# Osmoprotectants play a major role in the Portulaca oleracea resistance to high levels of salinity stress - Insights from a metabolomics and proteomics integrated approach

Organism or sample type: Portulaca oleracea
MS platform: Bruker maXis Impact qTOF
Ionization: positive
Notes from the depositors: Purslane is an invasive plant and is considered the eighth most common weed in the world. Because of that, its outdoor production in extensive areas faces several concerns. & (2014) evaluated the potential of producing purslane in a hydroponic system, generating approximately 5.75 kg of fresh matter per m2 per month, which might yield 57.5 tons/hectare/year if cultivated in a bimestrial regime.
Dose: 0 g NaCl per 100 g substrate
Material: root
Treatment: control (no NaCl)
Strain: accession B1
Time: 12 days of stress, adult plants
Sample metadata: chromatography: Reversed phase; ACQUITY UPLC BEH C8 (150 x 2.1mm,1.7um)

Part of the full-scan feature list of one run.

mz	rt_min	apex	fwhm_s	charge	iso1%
372.3	13.74	1.4e3	25	-	-
680.6	13.74	1.1e3	5	-	-
307.2	13.75	2.4e3	4	-	-
327.2	13.75	1.2e3	7	-	-
367.1	13.75	1.0e3	9	-	-
507.5	13.75	9.5e2	2	-	-
388.2	13.76	9.6e2	5	-	-
287.0	13.76	8.2e2	6	-	-
549.4	13.77	1.2e3	79	-	-
654.6	13.77	1.2e3	6	-	-
285.0	13.78	1.4e3	6	-	-
926.1	13.78	9.7e2	13	-	-
362.9	13.79	1.3e3	4	-	-
817.3	13.79	1.0e3	4	-	-
739.2	13.79	8.8e2	9	-	-
701.6	13.80	2.5e3	29	-	-
293.2	13.80	1.3e3	35	-	-
664.5	13.80	1.0e3	62	-	-
523.9	13.80	9.8e2	27	-	-
955.2	13.80	8.9e2	11	-	-
923.0	13.81	1.1e3	82	-	-
816.9	13.81	9.5e2	24	-	-
294.9	13.82	2.5e3	12	-	-
685.6	13.82	1.3e3	5	1	50
471.8	13.82	1.2e3	28	-	-
327.1	13.82	1.2e3	3	-	-
654.6	13.83	2.0e3	3	-	-
797.6	13.83	1.3e3	18	-	-
409.4	13.83	1.0e3	3	-	-
295.0	13.85	2.1e3	3	-	-
362.9	13.86	1.2e3	5	-	-
571.4	13.86	8.3e2	4	-	-
307.2	13.87	2.2e3	7	-	-
369.3	13.87	9.4e2	10	-	-
285.0	13.88	1.5e3	10	-	-
327.2	13.88	1.4e3	4	-	-
839.1	13.89	1.0e3	8	-	-
660.6	13.89	1.7e3	13	-	-
470.3	13.89	1.3e3	126	-	-
680.6	13.89	1.1e3	6	-	-
359.3	13.89	8.9e2	4	-	-
362.9	13.90	1.3e3	2	-	-
327.2	13.91	1.4e3	4	-	-
301.1	13.91	1.4e3	14	-	-
461.4	13.91	9.2e2	34	-	-
383.4	13.92	1.6e3	5	-	-
677.5	13.93	9.6e2	10	-	-
913.7	13.93	8.9e2	11	-	-
368.4	13.94	1.0e3	14	-	-
293.2	13.94	1.0e3	5	-	-
513.8	13.95	8.8e2	3	-	-
388.2	13.95	8.4e2	4	-	-
654.6	13.96	2.4e3	5	-	-
409.4	13.96	1.3e3	7	-	-
362.9	13.96	1.3e3	6	-	-
308.2	13.96	9.4e2	14	-	-
835.9	13.96	8.9e2	10	-	-
780.6	13.96	8.9e2	59	-	-
531.9	13.96	8.6e2	4	-	-
838.6	13.96	8.4e2	12	-	-
983.7	13.96	8.2e2	16	-	-
867.6	13.98	8.5e2	29	-	-
660.6	13.99	1.5e3	2	-	-
430.9	13.99	1.1e3	14	-	-
417.3	13.99	9.0e2	6	-	-
778.2	13.99	8.8e2	16	-	-
299.2	13.99	9.9e2	9	-	-
759.2	14.00	1.2e3	154	-	-
503.5	14.00	8.2e2	5	-	-
301.1	14.01	1.2e3	7	-	-
752.0	14.01	8.8e2	8	-	-
812.7	14.02	1.4e3	12	1	79
383.4	14.02	1.2e3	18	-	-
409.4	14.02	1.2e3	5	-	-
661.8	14.02	1.1e3	6	-	-
498.5	14.03	1.7e3	8	-	-
660.6	14.03	1.0e3	3	-	-
984.2	14.03	9.1e2	15	-	-
430.9	14.03	9.0e2	3	-	-
868.1	14.04	1.0e3	30	-	-
817.6	14.04	8.9e2	9	-	-
327.2	14.04	1.4e3	6	-	-
681.5	14.04	1.1e3	79	-	-
362.9	14.04	8.6e2	2	-	-
701.6	14.05	1.3e3	8	-	-
339.3	14.05	1.1e3	9	-	-
293.2	14.05	1.1e3	4	-	-
810.1	14.06	1.1e3	27	-	-
680.6	14.06	9.6e2	3	-	-
955.2	14.06	9.1e2	10	-	-
797.9	14.06	8.5e2	11	-	-
925.7	14.07	8.4e2	22	-	-
367.1	14.08	8.2e2	18	-	-
301.1	14.09	1.0e3	9	-	-
505.9	14.09	1.0e3	44	-	-
700.5	14.09	9.0e2	8	-	-
842.7	14.09	2.3e3	16	-	-
863.6	14.09	1.8e3	13	-	-
700.8	14.09	1.0e3	27	-	-
874.9	14.09	9.2e2	8	-	-
285.0	14.10	1.8e3	11	-	-
797.6	14.13	1.1e3	10	-	-
327.0	14.14	1.2e3	27	-	-
362.9	14.14	1.5e3	6	-	-
868.7	14.14	9.6e2	8	-	-
836.3	14.15	1.0e3	5	-	-
954.7	14.15	9.9e2	12	-	-
301.1	14.16	1.1e3	11	-	-
409.4	14.16	1.0e3	6	-	-
359.3	14.16	1.0e3	11	-	-
397.3	14.16	8.4e2	4	-	-
864.7	14.17	1.3e3	13	-	-
868.1	14.17	8.3e2	13	-	-
843.7	14.18	1.5e3	17	1	57
739.5	14.18	9.4e2	4	-	-
313.2	14.18	8.1e2	3	-	-
369.3	14.19	1.0e3	6	-	-
1071.3	14.19	8.2e2	4	-	-
293.2	14.19	1.4e3	13	-	-
327.2	14.19	1.3e3	6	-	-
955.2	14.19	1.2e3	25	-	-
758.9	14.19	8.1e2	6	-	-
701.6	14.20	1.3e3	20	-	-
847.7	14.20	1.0e3	13	-	-
307.2	14.22	2.6e3	22	-	-
362.9	14.23	1.2e3	7	-	-
897.1	14.23	1.0e3	18	-	-
869.7	14.24	1.5e3	4	-	-
430.9	14.24	1.1e3	5	-	-
758.2	14.24	9.4e2	17	-	-
623.0	14.24	8.5e2	9	-	-
486.3	14.24	8.3e2	5	-	-
856.0	14.24	1.0e3	4	-	-
361.0	14.24	8.2e2	8	-	-
874.9	14.25	9.4e2	4	-	-
868.7	14.26	2.5e3	6	-	-
732.7	14.26	8.8e2	11	-	-
327.2	14.29	1.6e3	15	-	-
727.6	14.29	1.2e3	15	1	74
751.5	14.29	8.9e2	14	-	-
747.6	14.29	1.9e3	14	1	63
409.4	14.29	1.0e3	11	-	-
923.0	14.29	9.9e2	12	-	-
758.5	14.29	8.4e2	12	-	-
711.6	14.30	1.0e3	6	-	-
301.1	14.30	9.0e2	2	-	-
473.8	14.30	8.4e2	2	-	-
925.7	14.31	9.0e2	10	-	-
726.7	14.32	2.0e3	13	1	63
731.7	14.32	1.9e3	12	-	-
307.2	14.33	2.2e3	6	-	-
1013.2	14.33	1.0e3	6	-	-
778.6	14.33	9.8e2	6	-	-
362.9	14.34	1.2e3	8	-	-
339.3	14.35	1.3e3	14	-	-
301.1	14.35	1.0e3	3	-	-
838.6	14.36	9.7e2	17	-	-
308.2	14.36	8.8e2	4	-	-
523.9	14.36	8.2e2	7	-	-
293.2	14.38	1.3e3	13	-	-
361.0	14.39	1.0e3	10	-	-
797.6	14.39	1.0e3	15	-	-
739.5	14.39	9.2e2	3	-	-
344.2	14.39	8.3e2	7	-	-
295.1	14.41	2.0e3	2	-	-
700.5	14.41	8.4e2	16	-	-
486.3	14.41	8.2e2	7	-	-
873.7	14.42	1.7e3	15	-	-
301.1	14.43	8.5e2	8	-	-
894.3	14.43	8.3e2	4	-	-
307.2	14.44	2.0e3	4	-	-
923.0	14.46	1.2e3	45	-	-
345.1	14.47	1.4e3	21	-	-
681.5	14.47	1.3e3	12	-	-
896.7	14.48	1.6e3	5	-	-
372.3	14.48	1.6e3	5	-	-
664.5	14.48	8.2e2	16	-	-
388.2	14.48	8.2e2	17	-	-
430.9	14.49	8.8e2	8	-	-
397.3	14.49	8.9e2	13	-	-
870.7	14.51	1.4e3	22	1	51
874.7	14.51	1.3e3	18	-	-
433.3	14.51	9.1e2	3	-	-
838.6	14.51	8.7e2	9	-	-
482.4	14.52	8.8e2	46	-	-
707.7	14.53	8.2e2	6	-	-
362.9	14.54	1.4e3	12	-	-
301.1	14.54	1.3e3	10	-	-
780.6	14.54	1.0e3	9	-	-
839.1	14.54	8.8e2	6	-	-
926.2	14.54	1.2e3	30	-	-
797.2	14.54	8.6e2	4	-	-
874.9	14.55	1.1e3	5	-	-
308.2	14.55	8.9e2	15	-	-
706.6	14.56	1.4e3	12	-	-
662.1	14.56	9.4e2	5	-	-
1013.2	14.56	8.6e2	31	-	-
522.6	14.56	8.2e2	7	-	-
294.9	14.57	2.4e3	4	-	-
307.2	14.58	2.2e3	9	-	-
